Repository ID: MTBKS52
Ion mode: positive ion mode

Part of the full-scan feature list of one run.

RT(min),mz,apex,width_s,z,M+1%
4.16,619.040,5.7e1,5,-,-
4.16,1151.194,5.0e1,4,-,-
4.16,603.062,4.4e1,5,-,-
4.16,1746.201,2.6e1,3,-,-
4.16,1748.191,2.3e1,2,-,-
4.17,664.029,5.2e1,4,1,53
4.17,588.113,2.5e1,3,-,-
4.17,1186.127,1.8e1,4,-,-
4.19,594.112,2.6e1,6,-,-
4.21,634.173,5.3e1,4,-,-
4.21,694.035,1.9e1,3,-,-
4.22,598.132,6.6e1,3,-,-
4.22,373.229,1.4e1,3,-,-
4.22,112.017,1.4e1,3,-,-
4.23,493.115,4.1e1,2,-,-
4.24,610.223,6.7e1,5,-,-
4.24,158.007,3.4e1,7,-,-
4.24,613.122,2.6e1,5,-,-
4.24,168.067,2.0e1,3,-,-
4.25,610.231,6.0e1,8,-,-
4.26,237.187,7.4e1,3,-,-
4.28,600.300,2.8e1,2,-,-
4.29,1244.158,5.9e1,4,-,-
4.29,651.041,4.8e1,3,-,-
4.29,1213.176,4.2e1,4,-,-
4.29,1837.222,3.1e1,3,-,-
4.30,566.113,6.6e1,5,-,-
4.30,633.075,4.2e1,6,-,-
4.31,577.122,5.1e1,4,-,-
4.32,666.173,2.4e1,3,-,-
4.33,787.173,3.7e1,2,-,-
4.34,593.115,5.7e1,7,-,-
4.35,535.112,7.2e1,3,-,-
4.35,186.958,2.6e1,7,-,-
4.35,169.979,1.5e1,5,-,-
4.35,579.129,5.9e1,4,-,-
4.35,581.113,3.0e1,5,-,-
4.35,111.021,2.6e1,3,-,-
4.35,401.142,1.9e1,4,-,-
4.36,608.913,2.0e1,3,3,132
4.37,141.964,3.3e1,9,-,-
4.38,337.047,4.9e1,3,-,-
4.38,426.003,2.8e1,3,-,-
4.39,597.139,7.3e1,3,-,-
4.39,665.036,3.3e1,6,-,-
4.39,784.098,3.1e1,3,-,-
4.39,202.089,2.1e1,4,-,-
4.40,755.123,6.0e1,5,-,-
4.41,1545.282,2.3e1,4,-,-
4.41,376.061,2.1e1,3,-,-
4.41,840.053,5.1e1,4,-,-
4.41,1303.173,5.1e1,3,-,-
4.41,663.079,3.4e1,3,-,-
4.41,143.112,1.6e1,4,-,-
4.42,1412.259,7.1e1,2,1,48
4.42,786.143,6.1e1,4,-,-
4.42,1464.156,5.3e1,4,-,-
4.42,809.126,4.4e1,4,-,-
4.42,625.708,4.1e1,2,-,-
4.42,680.035,2.9e1,4,-,-
4.42,649.100,2.7e1,4,-,-
4.42,651.570,2.7e1,3,-,-
4.42,1467.177,1.8e1,3,-,-
4.43,785.127,6.0e1,5,-,-
4.43,820.149,5.2e1,5,-,-
4.43,821.138,2.3e1,3,-,-
4.43,421.042,2.2e1,4,-,-
4.44,141.961,3.2e1,8,-,-
4.45,518.193,2.6e1,5,-,-
4.46,804.016,1.4e1,3,-,-
4.46,528.251,2.1e1,3,-,-
4.48,737.030,7.5e1,4,-,-
4.48,736.684,5.2e1,4,-,-
4.48,130.971,4.5e1,12,-,-
4.48,209.080,2.7e1,5,-,-
4.48,578.120,1.9e1,4,-,-
4.52,655.102,1.5e1,3,-,-
4.52,102.020,1.4e1,11,-,-
4.53,566.130,3.6e1,5,-,-
4.57,128.957,3.9e1,5,-,-
4.57,771.988,2.1e1,3,-,-
4.57,609.141,7.0e1,3,-,-
4.57,113.969,5.6e1,14,-,-
4.57,580.151,2.7e1,4,-,-
4.57,772.311,1.7e1,6,-,-
4.59,788.162,6.4e1,3,-,-
4.59,158.003,3.7e1,19,-,-
4.59,143.119,1.8e1,3,-,-
4.61,461.739,4.3e1,2,-,-
4.61,612.137,2.2e1,4,-,-
4.62,163.135,4.2e1,3,-,-
4.63,158.006,3.5e1,10,-,-
4.63,130.012,2.3e1,13,-,-
4.63,767.100,1.8e1,3,-,-
4.64,559.129,5.7e1,4,-,-
4.64,193.085,5.4e1,3,-,-
4.64,607.115,2.4e1,5,-,-
4.65,137.063,7.1e1,2,-,-
4.65,359.132,4.9e1,4,-,-
4.65,760.137,2.2e1,5,-,-
4.66,313.108,2.1e1,3,-,-
4.67,789.171,3.3e1,4,-,-
4.68,113.967,4.5e1,4,-,-
4.68,576.106,1.5e1,3,-,-
4.68,318.170,3.6e1,3,-,-
4.68,374.992,2.8e1,4,-,-
4.70,112.022,1.7e1,4,-,-
4.70,102.022,1.7e1,3,-,-
4.71,557.134,5.8e1,3,-,-
4.72,754.194,3.4e1,3,-,-
4.73,756.267,2.7e1,7,-,-
4.74,832.171,2.8e1,2,-,-
4.74,736.341,2.1e1,4,-,-
4.74,963.186,1.9e1,3,-,-
4.75,625.138,4.9e1,4,-,-
4.75,481.078,4.8e1,3,-,-
4.76,344.245,5.5e1,3,-,-
4.76,802.177,4.2e1,4,-,-
4.78,186.958,2.6e1,8,-,-
4.78,343.109,1.9e1,3,-,-
4.79,169.976,1.4e1,4,-,-
4.79,578.121,4.1e1,8,-,-
4.82,758.297,5.3e1,4,-,-
4.82,102.018,1.4e1,4,-,-
4.83,141.961,3.4e1,8,-,-
4.83,157.999,2.9e1,9,-,-
4.83,565.133,2.2e1,4,-,-
4.83,933.190,1.7e1,3,-,-
4.84,856.066,4.6e1,3,-,-
4.84,165.053,4.1e1,5,-,-
4.84,839.106,3.5e1,3,-,-
4.85,1625.221,3.6e1,4,-,-
4.85,1656.208,2.8e1,2,-,-
4.85,799.611,2.7e1,5,-,-
4.85,815.137,4.5e1,5,-,-
4.85,833.139,4.0e1,4,-,-
4.86,812.600,2.8e1,4,-,-
4.86,783.110,2.8e1,4,-,-
4.86,1574.289,1.9e1,3,-,-
4.87,813.118,4.2e1,3,-,-
4.87,565.116,3.9e1,6,-,-
4.87,787.159,2.6e1,4,-,-
4.87,743.981,2.3e1,4,-,-
4.87,1544.310,1.8e1,3,-,-
4.88,1594.194,6.9e1,3,1,75
4.88,797.615,5.2e1,4,-,-
4.88,798.107,5.0e1,2,1,67
4.88,1543.276,4.9e1,3,-,-
4.88,648.040,4.9e1,2,-,-
4.88,827.084,4.6e1,3,-,-
4.88,178.054,1.3e1,4,-,-
4.89,413.045,3.7e1,4,-,-
4.89,479.079,1.9e1,6,-,-
4.90,625.137,5.1e1,6,-,-
4.90,141.966,3.0e1,4,-,-
4.91,607.130,2.4e1,4,-,-
4.93,128.956,4.7e1,21,-,-
4.93,852.199,2.4e1,4,-,-
4.94,225.074,4.3e1,2,-,-
4.94,706.246,1.7e1,4,-,-
4.95,177.052,3.0e1,5,-,-
4.96,111.987,1.8e1,8,-,-
4.97,355.101,7.2e1,4,-,-
4.97,182.190,5.7e1,5,-,-
4.97,325.098,2.7e1,5,-,-
4.98,186.958,2.9e1,7,-,-
4.99,624.236,5.9e1,5,-,-
4.99,158.006,3.0e1,9,-,-
5.00,805.179,1.3e1,3,-,-
5.01,111.024,3.9e1,22,-,-
5.01,112.019,1.7e1,12,-,-
5.01,649.213,2.9e1,3,-,-
5.02,638.150,4.3e1,4,-,-
5.02,209.151,4.1e1,4,-,-
5.02,570.269,3.7e1,4,-,-
5.02,1137.530,2.1e1,2,-,-
5.02,494.128,1.8e1,4,-,-
5.03,738.069,5.9e1,4,-,-
5.03,493.109,4.7e1,5,-,-
5.03,733.081,3.7e1,3,-,-
5.04,702.132,3.6e1,3,-,-
5.04,734.083,3.5e1,3,-,-
5.04,677.108,3.0e1,3,-,-
5.04,626.236,1.7e1,3,-,-
5.05,655.142,7.1e1,4,-,-
5.07,589.152,5.6e1,3,-,-
5.07,186.959,2.8e1,6,-,-
5.07,597.253,2.0e1,4,-,-
5.08,347.062,6.1e1,3,-,-
5.08,130.012,1.8e1,9,-,-
5.10,599.107,2.7e1,3,-,-
5.11,163.061,1.6e1,4,-,-
5.11,448.177,1.4e1,3,-,-
5.12,594.232,7.1e1,5,-,-
5.12,141.964,3.9e1,18,-,-
5.12,838.996,2.2e1,3,-,-
5.12,565.132,2.1e1,4,-,-
5.13,551.140,4.7e1,3,-,-
5.14,596.132,5.8e1,5,-,-
5.14,552.228,5.0e1,4,-,-
5.14,133.107,2.0e1,4,-,-
5.15,594.225,6.9e1,5,-,-
5.15,141.960,3.4e1,4,-,-
5.15,112.019,1.7e1,4,-,-
5.18,588.285,5.0e1,4,-,-
5.19,301.154,2.4e1,3,-,-
5.20,341.128,2.0e1,5,-,-
5.21,655.138,5.1e1,5,-,-
5.22,158.007,2.4e1,3,-,-
5.22,169.982,1.5e1,4,-,-
5.23,186.955,3.0e1,7,-,-
5.23,123.050,2.4e1,3,-,-
5.23,105.039,4.2e1,3,-,-
5.23,128.953,4.1e1,9,-,-
5.23,796.224,3.9e1,4,-,-
5.24,102.020,1.8e1,8,-,-
5.24,247.972,1.6e1,3,-,-
5.24,111.988,1.6e1,4,-,-
5.25,891.117,7.1e1,4,-,-
5.26,130.011,1.7e1,6,-,-
5.26,538.203,1.5e1,3,-,-
5.27,539.240,1.3e1,5,-,-
5.28,1351.203,6.2e1,3,-,-
5.28,592.011,5.4e1,4,-,-
5.28,766.227,2.6e1,4,-,-
5.28,590.046,2.4e1,4,-,-
5.29,1477.248,5.7e1,2,-,-
5.29,525.088,5.5e1,5,-,-
5.29,1017.175,3.8e1,3,-,-
5.29,1242.292,3.7e1,3,-,-
5.29,330.060,3.1e1,4,-,-
5.30,1531.168,6.7e1,3,-,-
5.30,1007.162,5.7e1,3,-,-
5.30,509.099,2.9e1,5,-,-
5.31,958.192,3.5e1,2,-,-
5.31,831.126,2.6e1,4,-,-
5.32,111.987,1.6e1,4,-,-
5.33,771.159,3.8e1,5,-,-
5.34,948.717,1.9e1,3,-,-
5.34,393.172,7.6e1,3,-,-
5.34,402.223,2.7e1,3,-,-
5.35,815.138,7.5e1,5,1,43
5.35,195.137,6.7e1,2,-,-
5.35,141.959,3.0e1,9,-,-
5.35,112.020,1.7e1,20,-,-
5.36,149.135,3.8e1,4,-,-
5.36,111.021,3.4e1,9,-,-
5.37,223.130,2.7e1,3,-,-
5.40,186.957,3.5e1,6,-,-
5.40,331.070,1.4e1,4,-,-
5.45,111.022,4.4e1,4,-,-
5.46,491.090,4.2e1,2,-,-
5.47,685.132,5.6e1,4,-,-
5.48,141.960,3.8e1,9,-,-
5.48,115.969,1.5e1,10,-,-
5.50,111.024,5.1e1,20,-,-
5.51,331.068,7.6e1,4,-,-
5.51,746.149,5.4e1,4,-,-
5.51,139.987,1.5e1,5,-,-
5.51,655.149,1.4e1,4,-,-
5.52,773.194,5.9e1,3,-,-
5.52,158.005,3.8e1,16,-,-
5.52,479.083,1.5e1,5,-,-
5.53,711.153,5.1e1,3,-,-
5.53,514.112,3.0e1,3,-,-
5.53,775.147,2.4e1,4,1,75
5.53,641.132,2.1e1,3,-,-
5.54,491.093,5.0e1,3,-,-
5.54,177.053,2.1e1,4,-,-
5.56,497.111,1.7e1,3,-,-
5.56,110.022,1.5e1,5,-,-
5.56,556.126,1.4e1,3,-,-
5.57,835.200,5.1e1,4,1,46
5.57,317.237,4.9e1,3,-,-
5.58,141.964,3.6e1,16,-,-
5.58,494.101,2.6e1,6,-,-
5.58,620.198,1.7e1,3,-,-
5.59,442.225,1.6e1,3,-,-
5.60,112.022,2.4e1,4,-,-
5.61,463.101,2.1e1,5,-,-
5.61,401.144,3.1e1,4,-,-
5.62,493.107,7.2e1,4,-,-
5.62,112.020,2.2e1,4,-,-
5.63,115.970,1.7e1,3,-,-
5.64,158.003,2.7e1,5,-,-
5.66,563.249,4.3e1,3,-,-
5.67,437.141,3.7e1,3,-,-
5.68,112.966,1.5e1,9,-,-
5.71,431.164,3.8e1,5,-,-
5.72,711.137,4.9e1,3,-,-
5.72,580.097,4.1e1,3,-,-
5.72,671.152,2.6e1,4,-,-
5.73,285.159,3.8e1,6,-,-
5.74,681.160,2.1e1,2,-,-
5.76,214.150,1.7e1,3,-,-
5.77,330.064,3.7e1,4,-,-
5.77,599.096,2.8e1,3,-,-
5.78,186.955,2.8e1,4,-,-
5.79,271.181,7.0e1,3,-,-
5.79,580.109,4.1e1,4,-,-
5.79,1209.979,1.7e1,3,-,-
5.82,1429.000,6.3e1,4,-,-
5.83,1130.031,2.1e1,5,-,-
5.83,754.205,5.2e1,3,-,-
5.84,141.963,4.5e1,22,-,-
5.84,559.139,3.3e1,3,-,-
5.86,113.969,6.2e1,38,-,-
5.86,569.096,4.4e1,4,-,-
5.86,157.999,2.3e1,3,-,-
5.86,182.979,1.9e1,5,-,-
5.89,493.106,2.9e1,9,-,-
5.89,139.041,6.0e1,4,-,-
5.89,775.145,5.2e1,4,1,54
5.90,237.951,4.7e1,3,-,-
5.90,771.167,2.5e1,5,-,-
5.92,439.148,2.2e1,3,-,-
5.93,689.165,5.3e1,2,-,-
5.93,527.126,4.6e1,3,-,-
5.94,311.118,4.1e1,2,-,-
5.94,341.126,3.8e1,5,-,-
5.95,112.020,2.5e1,10,-,-
5.95,718.169,1.8e1,3,-,-
5.96,717.145,3.4e1,5,-,-
5.97,687.142,5.5e1,2,-,-
5.99,685.141,2.4e1,3,-,-
6.00,113.968,5.0e1,3,-,-
6.00,130.012,2.3e1,5,-,-
6.00,171.994,1.5e1,9,-,-
6.02,186.957,3.3e1,6,-,-
6.03,130.970,6.8e1,62,-,-
6.03,128.956,5.6e1,47,-,-
6.03,111.990,1.7e1,9,-,-
6.03,493.093,1.7e1,4,-,-
6.05,353.071,4.4e1,5,-,-
6.06,112.022,2.1e1,3,-,-
6.07,660.150,3.7e1,3,-,-
6.09,493.111,2.4e1,6,-,-
6.10,527.124,4.8e1,4,-,-
6.10,761.148,2.7e1,4,-,-
6.10,793.194,1.8e1,3,-,-
6.11,671.151,6.2e1,6,-,-
6.11,128.953,5.5e1,8,-,-
6.11,115.969,2.2e1,7,-,-
6.11,158.005,3.1e1,10,-,-
6.11,207.064,1.8e1,4,-,-
6.12,110.023,2.0e1,35,-,-
6.12,1209.674,1.3e1,5,-,-
6.13,631.096,1.5e1,3,-,-
6.15,211.131,2.7e1,5,-,-
6.16,669.137,4.1e1,4,-,-
6.16,797.206,2.0e1,4,-,-
6.16,141.963,3.8e1,21,-,-
6.20,112.018,2.3e1,16,-,-
6.21,115.969,1.7e1,11,-,-
6.22,186.957,4.9e1,20,-,-
6.22,796.210,2.5e1,5,-,-
6.22,182.972,1.4e1,6,-,-
6.24,342.296,6.3e1,4,-,-
6.24,227.019,3.1e1,5,-,-
6.27,113.969,5.5e1,27,-,-
6.28,331.068,3.8e1,4,-,-
6.28,130.013,2.1e1,12,-,-
6.29,509.121,4.8e1,4,-,-
6.30,111.990,2.3e1,17,-,-
6.30,711.138,2.0e1,4,-,-
6.30,527.127,1.8e1,3,-,-
6.31,430.108,7.3e1,4,-,-
6.31,161.132,3.3e1,3,-,-
6.32,179.142,6.3e1,3,-,-
6.32,431.111,4.3e1,4,-,-
6.32,130.008,1.4e1,6,-,-
6.33,613.123,5.9e1,5,-,-
6.33,481.293,6.9e1,4,-,-
6.34,128.953,4.7e1,5,-,-
6.34,475.096,1.6e1,3,-,-
6.35,457.092,4.3e1,5,-,-
6.35,158.003,3.4e1,12,-,-
6.35,102.022,1.8e1,13,-,-
6.37,442.241,4.2e1,3,-,-
6.37,154.987,1.4e1,5,-,-
6.38,169.972,1.3e1,7,-,-
6.39,804.139,2.6e1,3,-,-
6.39,521.239,1.4e1,3,-,-
6.40,547.254,7.6e1,4,1,41
6.40,778.172,5.6e1,3,-,-
6.40,1580.304,4.7e1,3,-,-
6.40,832.102,3.4e1,4,1,76
6.41,817.139,4.9e1,4,-,-
6.41,255.205,4.7e1,3,-,-
6.41,281.220,4.6e1,4,-,-
6.41,177.055,3.3e1,5,-,-
6.41,825.240,3.1e1,3,-,-
6.44,195.136,3.0e1,3,-,-
6.44,112.023,2.3e1,10,-,-
6.46,729.144,4.1e1,4,1,53
6.46,158.004,3.2e1,5,-,-
6.47,729.158,4.4e1,4,-,-
6.47,166.083,2.6e1,5,-,-
6.47,110.023,2.3e1,7,-,-
6.48,405.097,5.1e1,4,-,-
